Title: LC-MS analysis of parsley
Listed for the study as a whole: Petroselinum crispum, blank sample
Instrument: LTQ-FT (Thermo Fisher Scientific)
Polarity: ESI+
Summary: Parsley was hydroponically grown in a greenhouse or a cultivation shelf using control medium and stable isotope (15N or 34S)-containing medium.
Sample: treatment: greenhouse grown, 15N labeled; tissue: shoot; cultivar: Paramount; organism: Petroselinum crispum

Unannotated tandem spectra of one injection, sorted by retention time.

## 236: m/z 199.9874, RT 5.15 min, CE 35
158.8523 | 100%;
182.0701 | 4%

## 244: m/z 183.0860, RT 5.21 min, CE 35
128.9535 | 6%;
141.8988 | 100%;
146.9854 | 32%;
164.9004 | 55%

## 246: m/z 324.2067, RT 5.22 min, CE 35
212.1442 | 3%;
268.1323 | 100%

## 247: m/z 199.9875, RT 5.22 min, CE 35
158.8378 | 100%;
182.0213 | 3%

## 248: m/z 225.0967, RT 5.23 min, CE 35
147.0369 | 10%;
165.0717 | 11%;
179.1042 | 16%;
183.0939 | 12%;
183.9614 | 64%;
189.0394 | 9%;
197.1027 | 16%;
206.9435 | 100%;
208.1223 | 14%;
209.0837 | 9%

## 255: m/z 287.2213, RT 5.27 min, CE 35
149.1024 | 11%;
200.9859 | 17%;
202.0191 | 11%;
203.0335 | 100%;
223.0507 | 14%;
224.9032 | 16%;
227.1224 | 11%;
241.1136 | 33%;
258.8568 | 27%;
269.2008 | 88%

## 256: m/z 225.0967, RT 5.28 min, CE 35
146.9400 | 9%;
164.9919 | 18%;
179.0822 | 19%;
181.0054 | 11%;
183.1926 | 24%;
183.8986 | 65%;
188.9722 | 17%;
206.9672 | 100%;
208.1294 | 12%;
209.1985 | 13%

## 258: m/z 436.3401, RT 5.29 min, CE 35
148.9983 | 3%;
390.9258 | 100%;
418.2311 | 4%;
419.1462 | 4%

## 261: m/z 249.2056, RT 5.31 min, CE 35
100.8999 | 5%;
114.8847 | 24%;
116.9140 | 15%;
173.0140 | 100%;
174.8705 | 11%;
203.1343 | 10%;
221.1539 | 3%;
231.0122 | 23%

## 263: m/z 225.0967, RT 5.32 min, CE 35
146.8261 | 9%;
167.0941 | 11%;
179.0997 | 11%;
182.8641 | 16%;
183.9252 | 68%;
189.1862 | 9%;
197.0006 | 12%;
207.0231 | 100%;
207.9539 | 11%;
209.0867 | 13%

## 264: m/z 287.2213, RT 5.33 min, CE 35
174.9899 | 11%;
201.9922 | 9%;
203.0900 | 100%;
222.9073 | 12%;
224.9698 | 12%;
241.1841 | 19%;
246.1370 | 16%;
251.1544 | 13%;
259.0648 | 11%;
269.1760 | 70%

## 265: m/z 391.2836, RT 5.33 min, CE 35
148.9980 | 100%;
150.0047 | 39%;
167.0421 | 22%;
168.0697 | 9%;
260.3031 | 6%;
278.8735 | 10%;
280.0261 | 27%;
312.8298 | 3%;
339.2492 | 4%;
368.7246 | 5%

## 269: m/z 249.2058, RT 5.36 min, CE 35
100.9144 | 9%;
114.9104 | 31%;
116.8978 | 15%;
172.9677 | 100%;
175.0286 | 7%;
203.1057 | 13%;
206.8708 | 3%;
221.1042 | 6%;
231.0036 | 26%

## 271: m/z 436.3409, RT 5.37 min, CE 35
279.0204 | 4%;
390.4422 | 12%;
391.0757 | 100%

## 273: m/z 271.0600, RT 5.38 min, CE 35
147.0303 | 6%;
152.9401 | 40%;
203.0253 | 100%;
211.0754 | 9%;
211.9492 | 8%;
225.1111 | 16%;
229.1055 | 15%;
229.9803 | 9%;
242.9896 | 12%;
253.0199 | 48%

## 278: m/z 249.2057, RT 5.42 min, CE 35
101.0006 | 7%;
115.0589 | 29%;
116.9030 | 13%;
173.1337 | 100%;
174.9023 | 7%;
189.2169 | 4%;
190.9308 | 4%;
203.0496 | 7%;
221.0271 | 8%;
231.0770 | 19%

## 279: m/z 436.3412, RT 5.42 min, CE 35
391.1205 | 100%

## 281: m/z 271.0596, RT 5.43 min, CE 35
118.9352 | 4%;
145.0034 | 4%;
153.0298 | 25%;
203.0807 | 100%;
225.0616 | 15%;
229.2526 | 22%;
230.0882 | 7%;
243.1339 | 10%;
252.0054 | 9%;
253.1673 | 36%

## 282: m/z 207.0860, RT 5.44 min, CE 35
88.9733 | 23%;
119.0928 | 4%;
128.9202 | 11%;
133.0393 | 49%;
145.0426 | 30%;
146.8985 | 10%;
150.9912 | 100%;
160.9435 | 7%;
179.0335 | 8%;
188.9831 | 71%

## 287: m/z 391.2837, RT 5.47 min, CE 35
148.9058 | 100%;
149.9922 | 42%;
166.9895 | 21%;
167.8939 | 9%;
278.8660 | 24%;
279.9272 | 19%;
332.7546 | 5%;
350.9701 | 11%;
374.1485 | 6%;
374.9640 | 7%

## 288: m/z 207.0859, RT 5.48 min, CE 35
89.0130 | 27%;
111.0151 | 5%;
129.0796 | 15%;
133.0898 | 47%;
144.9547 | 33%;
146.9271 | 12%;
150.9912 | 100%;
161.0110 | 8%;
178.9759 | 11%;
189.0041 | 61%

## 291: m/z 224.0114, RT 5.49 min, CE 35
153.1139 | 3%;
182.9305 | 100%;
200.8428 | 6%;
207.0980 | 21%;
208.0721 | 7%

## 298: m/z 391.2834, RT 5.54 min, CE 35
148.9311 | 100%;
149.9628 | 54%;
167.0185 | 25%;
167.9925 | 6%;
260.2144 | 9%;
261.3027 | 11%;
278.9831 | 24%;
280.0370 | 19%;
350.2402 | 6%;
350.9507 | 7%

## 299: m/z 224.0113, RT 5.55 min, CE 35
182.9102 | 100%;
200.9263 | 6%;
206.0313 | 5%;
207.1058 | 23%;
208.1071 | 7%

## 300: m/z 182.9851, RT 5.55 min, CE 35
141.8504 | 100%;
147.0534 | 15%;
164.9305 | 27%

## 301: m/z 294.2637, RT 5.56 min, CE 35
249.1042 | 100%;
252.7739 | 8%;
266.2824 | 3%;
275.7513 | 4%

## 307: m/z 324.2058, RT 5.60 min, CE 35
212.0516 | 3%;
268.1809 | 100%

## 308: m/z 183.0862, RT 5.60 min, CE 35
141.8799 | 100%;
147.0245 | 16%;
164.9527 | 29%

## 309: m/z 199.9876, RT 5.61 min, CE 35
158.8243 | 100%

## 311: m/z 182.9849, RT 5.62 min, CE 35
141.9450 | 100%;
147.0296 | 12%;
164.9748 | 22%
